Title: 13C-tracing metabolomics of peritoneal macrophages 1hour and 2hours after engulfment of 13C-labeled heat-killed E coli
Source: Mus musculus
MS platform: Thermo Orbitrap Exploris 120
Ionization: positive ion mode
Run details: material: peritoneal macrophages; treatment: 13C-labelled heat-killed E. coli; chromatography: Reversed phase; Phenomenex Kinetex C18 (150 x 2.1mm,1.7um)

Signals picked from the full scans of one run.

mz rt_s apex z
110.020 134 2.9e6 -
372.347 134 2.5e6 1
326.378 134 1.2e7 1
85.076 135 3.2e6 -
83.061 135 2.7e6 1
124.087 135 2.0e6 -
752.559 135 1.4e6 1
85.076 136 2.9e6 -
111.020 137 2.6e6 -
113.071 137 1.3e6 -
124.087 137 2.4e6 1
99.055 137 1.4e6 -
110.020 138 2.8e6 -
111.020 138 2.6e6 -
124.087 139 2.0e6 -
399.251 140 2.2e6 1
306.264 140 1.7e6 1
428.373 140 2.0e6 1
85.076 141 3.2e6 -
83.061 141 2.5e6 -
69.045 142 2.0e6 -
430.389 143 2.8e6 1
338.342 144 1.2e6 1
111.020 146 2.3e6 -
85.076 147 2.9e6 -
438.298 147 1.6e6 1
124.087 148 2.5e6 1
111.020 148 2.2e6 -
113.071 148 1.6e6 1
99.056 148 1.5e6 -
126.103 148 1.3e6 1
128.118 148 1.2e6 1
102.128 148 1.4e6 -
111.020 150 2.5e6 -
400.379 151 2.5e6 1
531.408 153 1.4e6 1
111.020 153 2.6e6 -
553.390 154 2.3e6 1
111.020 155 2.8e6 -
130.159 155 2.1e6 -
85.076 157 3.4e6 -
102.128 157 1.6e6 -
81.045 157 2.5e6 -
83.061 157 2.4e6 -
124.087 157 2.3e6 -
99.055 157 1.6e6 1
113.071 157 1.4e6 -
111.020 158 3.0e6 -
111.020 160 3.5e6 -
496.340 160 3.1e6 1
518.322 160 1.4e6 1
740.523 162 3.0e6 -
69.045 163 2.6e6 -
110.020 163 1.6e6 -
741.527 164 1.4e6 1
111.021 164 3.6e6 -
130.159 164 2.0e6 -
482.324 165 1.2e6 1
111.020 166 3.9e6 -
130.159 166 2.2e6 -
184.986 166 1.2e6 -
537.395 167 1.9e7 -
110.020 167 2.1e6 -
749.531 167 1.2e6 -
102.128 167 1.7e6 -
532.440 168 4.4e6 1
748.528 168 2.6e6 -
111.020 168 3.5e6 -
69.045 168 2.6e6 -
515.413 168 2.0e6 1
153.139 168 1.4e6 -
538.398 169 6.4e6 1
81.045 169 3.0e6 1
99.055 169 1.6e6 1
112.018 170 1.5e6 -
124.087 171 2.8e6 -
113.071 171 1.4e6 -
99.056 171 1.4e6 -
85.076 171 3.4e6 -
766.539 173 1.5e6 1
102.128 173 1.6e6 -
85.076 174 4.4e6 -
83.061 174 3.2e6 -
124.087 174 3.0e6 -
99.056 174 1.7e6 -
128.118 174 1.5e6 1
126.103 174 1.3e6 -
111.020 176 3.5e6 -
85.076 177 3.4e6 -
124.087 177 2.0e6 -
540.447 178 1.3e6 1
111.020 180 2.8e6 -
124.087 181 2.0e6 1
83.061 181 2.3e6 -
113.071 181 1.2e6 -
85.076 181 2.9e6 -
102.128 182 1.5e6 -
111.020 184 2.9e6 -
85.076 184 2.1e6 -
111.020 185 2.1e6 -
99.056 185 1.3e6 -
144.982 189 2.5e6 -
111.020 189 2.5e6 -
409.183 193 1.3e6 1
81.045 194 2.5e6 -
111.020 194 2.3e6 -
780.553 195 1.4e6 -
369.352 196 7.4e6 1
83.061 196 2.0e6 -
111.020 197 2.3e6 -
81.045 198 2.2e6 -
85.076 199 2.5e6 -
81.045 199 2.5e6 -
538.163 200 2.7e6 -
536.166 201 9.5e6 1
85.076 202 2.6e6 -
102.128 203 1.8e6 -
81.045 203 2.1e6 -
81.045 205 2.5e6 -
111.020 207 2.2e6 -
85.076 210 3.1e6 -
124.087 210 2.7e6 -
81.045 210 2.5e6 -
113.071 211 1.4e6 -
69.045 212 1.9e6 -
111.020 213 2.1e6 -
85.076 214 2.8e6 -
83.061 214 1.9e6 -
81.045 215 3.0e6 -
111.020 216 2.1e6 -
85.076 217 3.9e6 1
83.061 217 2.8e6 -
85.076 218 4.1e6 1
81.045 218 2.8e6 -
99.055 218 1.6e6 -
111.020 218 2.0e6 -
102.128 218 1.8e6 -
69.045 218 2.2e6 -
226.951 219 2.0e6 -
85.076 220 3.1e6 -
226.951 220 3.2e6 -
413.266 220 2.7e6 1
391.284 220 1.7e6 1
90.977 220 1.5e6 -
226.951 221 4.6e6 -
90.977 221 2.0e6 -
158.964 221 1.7e6 -
393.298 221 1.7e7 1
88.112 221 2.7e6 -
371.316 221 2.0e6 1
680.481 221 1.7e6 1
102.128 222 6.3e6 1
144.982 222 6.2e6 1
130.159 222 8.3e6 1
69.045 222 5.6e6 1
226.951 222 5.5e6 1
150.128 222 2.6e6 1
74.096 222 2.5e6 -
90.977 222 2.3e6 -
158.964 222 1.8e6 -
153.139 223 3.0e6 1
685.436 223 1.6e6 1
216.923 223 1.5e6 -
122.097 223 1.5e6 1
213.142 223 1.3e6 1
806.570 223 2.0e6 1
758.570 223 2.3e6 1
703.575 223 1.3e6 1
99.512 223 5.8e6 -
91.505 223 1.6e6 -
244.181 223 1.4e6 -
111.020 224 1.1e8 -
223.988 224 6.4e6 1
112.018 224 6.5e7 -
98.512 224 2.1e7 -
89.507 224 1.9e7 -
140.996 224 3.8e6 -
82.537 224 3.0e6 -
184.986 224 3.8e7 1
102.034 224 1.3e7 -
207.018 224 1.1e7 -
94.045 224 8.5e6 -
143.959 224 3.0e6 -
151.035 224 1.4e6 -
101.509 224 1.4e6 -
83.060 224 1.2e6 -
132.531 224 9.2e6 -
112.520 224 6.1e6 -
109.023 224 4.8e6 -
140.996 224 3.9e6 1
156.991 224 3.6e6 -
115.964 224 2.6e6 -
226.012 224 2.3e6 1
188.979 224 2.0e6 1
73.532 224 1.2e6 -
110.020 225 9.0e7 1
131.534 225 2.5e7 1
90.507 225 2.3e7 -
139.988 225 1.6e7 1
111.522 225 1.5e7 -
209.013 225 5.2e6 1
111.519 225 4.8e6 1
165.991 225 4.7e6 1
184.002 225 2.7e6 1
114.017 225 2.4e6 -
330.916 225 2.1e6 -
181.988 225 1.6e6 -
143.981 225 1.3e6 -
120.026 225 1.2e6 -
111.020 225 1.8e8 1
89.507 225 4.9e7 -
182.985 225 4.0e7 -
99.512 225 3.1e7 -
91.505 225 8.2e6 -
132.035 225 2.8e6 -
98.014 225 2.1e6 -
100.014 225 1.7e6 -
271.917 225 1.2e6 -
117.960 225 1.2e6 -
110.020 225 1.5e8 1
102.034 225 2.0e7 -
100.510 225 1.2e7 -
90.526 225 8.4e6 -
81.521 225 6.3e6 -
109.522 225 4.6e6 -
122.547 225 3.6e6 -
167.013 225 3.3e6 1
112.518 225 2.9e6 -
102.536 225 1.8e6 -
89.008 225 1.5e6 -
399.764 225 1.3e6 2
119.528 225 1.2e6 -
89.507 225 7.1e7 -
98.512 225 7.0e7 -
287.889 225 3.6e6 1
125.986 225 3.3e6 -
406.748 225 1.3e6 2
182.985 226 4.5e7 1
141.959 226 1.8e7 1
130.533 226 6.0e6 -
205.017 226 5.5e6 1
130.522 226 4.5e6 -
159.969 226 4.3e6 1
163.991 226 3.4e6 1
180.990 226 2.8e6 1
131.974 226 1.9e6 -
158.986 226 1.6e6 -
110.522 226 1.6e7 -
113.017 226 6.4e6 -
119.014 226 4.4e6 -
88.509 226 3.6e6 1
328.915 226 3.0e6 1
68.993 226 2.2e6 -
111.969 226 1.3e6 -
110.020 226 1.8e8 -
154.990 226 3.6e7 1
109.023 226 1.1e7 -
97.515 226 4.9e6 -
90.009 226 3.9e6 -
116.524 226 2.4e6 -
165.983 226 1.6e6 -
138.995 226 1.5e6 -
98.512 227 8.1e7 -
113.964 227 2.0e7 -
100.510 227 5.7e6 -
99.014 227 5.4e6 -
110.521 227 3.8e6 -
195.993 227 2.8e6 1
152.995 227 1.9e6 -
202.078 227 1.9e6 -
99.013 227 1.6e6 -
169.977 227 1.3e6 -
89.507 227 7.3e7 1
110.522 227 1.5e7 -
110.519 227 2.4e6 -
115.964 227 2.0e6 -
126.972 227 1.7e6 -
140.951 227 1.4e6 -
89.507 227 7.5e7 1
118.528 227 3.4e6 -
167.999 227 2.6e6 -
116.524 227 2.1e6 1
77.999 227 2.0e6 -
90.007 227 1.5e6 -
524.371 227 1.5e6 -
310.162 227 1.3e6 2
155.994 227 1.8e6 -
111.020 228 5.8e7 1
102.034 228 8.1e6 -
110.020 228 1.5e8 -
89.507 228 6.1e7 -
172.956 228 3.4e6 1
98.512 229 7.3e7 -
88.509 229 4.0e6 -
98.512 229 6.9e7 -
111.020 229 4.0e7 -
282.910 229 2.2e6 -
89.507 230 6.3e7 -
131.974 230 2.9e6 -
112.018 230 1.4e7 -
158.961 230 3.2e6 -
89.507 231 5.9e7 -
113.964 231 1.9e7 -
131.974 231 2.9e6 -
98.512 232 6.8e7 -
89.507 233 5.5e7 -
141.959 233 9.8e6 -
184.986 233 3.0e6 -
139.988 233 1.7e6 -
115.964 233 1.4e6 -
110.020 233 1.1e8 -
98.512 233 6.5e7 1
113.964 233 1.9e7 -
68.993 233 1.8e6 -
115.964 234 1.4e6 -
184.986 234 2.7e6 -
111.020 235 2.1e7 -
99.512 235 4.6e6 -
131.974 235 2.5e6 -
77.999 235 1.7e6 -
110.020 235 8.0e7 -
89.507 236 5.0e7 -
98.512 237 5.5e7 -
113.964 237 1.5e7 -
90.526 237 2.6e6 -
131.974 237 2.6e6 -
68.993 237 1.6e6 -
172.956 237 1.6e6 -
98.512 237 5.3e7 -
102.034 238 4.1e6 -
89.507 238 4.1e7 -
77.999 238 1.7e6 -
169.977 238 1.4e6 1
184.986 238 1.9e6 -
68.993 238 1.4e6 -
110.020 239 7.1e7 -
112.018 240 5.4e6 -
89.507 240 4.2e7 1
77.999 240 1.8e6 -
169.977 240 1.5e6 1
98.512 240 5.7e7 -
111.020 240 1.4e7 -
184.986 240 1.7e6 -
102.034 240 3.4e6 -
199.988 240 3.4e6 1
176.972 240 1.9e6 -
109.023 241 4.4e6 -
99.512 241 3.8e6 -
90.507 241 1.3e6 -
77.999 241 1.5e6 -
201.008 241 1.2e6 -
97.515 241 3.4e6 -
102.034 241 3.1e6 -
89.507 242 4.2e7 -
158.961 242 1.1e7 1
88.509 242 2.6e6 -
171.993 242 2.0e6 1
68.993 242 1.6e6 -
110.020 242 7.2e7 -
98.512 242 6.1e7 -
89.507 242 4.2e7 -
113.964 242 1.6e7 -
131.974 242 2.9e6 1
90.507 242 1.5e6 -
89.507 243 4.2e7 -
141.959 243 8.5e6 -
186.956 243 3.5e6 1
77.999 243 1.8e6 -
111.020 243 1.1e7 -
90.526 243 2.6e6 -
89.507 243 4.1e7 -
99.512 244 3.6e6 -
110.020 244 6.2e7 -
98.512 244 5.7e7 -
89.507 244 4.1e7 -
113.964 244 1.5e7 -
77.999 244 1.6e6 -
109.023 245 3.3e6 -
102.034 245 2.9e6 -
89.507 245 3.7e7 1
118.528 246 2.2e6 -
99.014 246 3.5e6 -
98.512 247 5.2e7 -
89.507 247 3.6e7 -
77.999 247 1.5e6 -
169.977 247 1.2e6 1
131.974 247 2.4e6 -
113.964 247 1.3e7 -
99.512 247 3.3e6 -
98.512 248 5.2e7 1
89.507 248 3.5e7 -
89.507 249 3.6e7 -
111.020 249 7.6e6 -
68.993 249 1.3e6 -
109.023 249 2.6e6 -
90.526 249 2.1e6 -
89.507 250 3.2e7 1
77.999 250 1.5e6 -
98.512 250 4.8e7 -
100.510 251 1.2e6 -
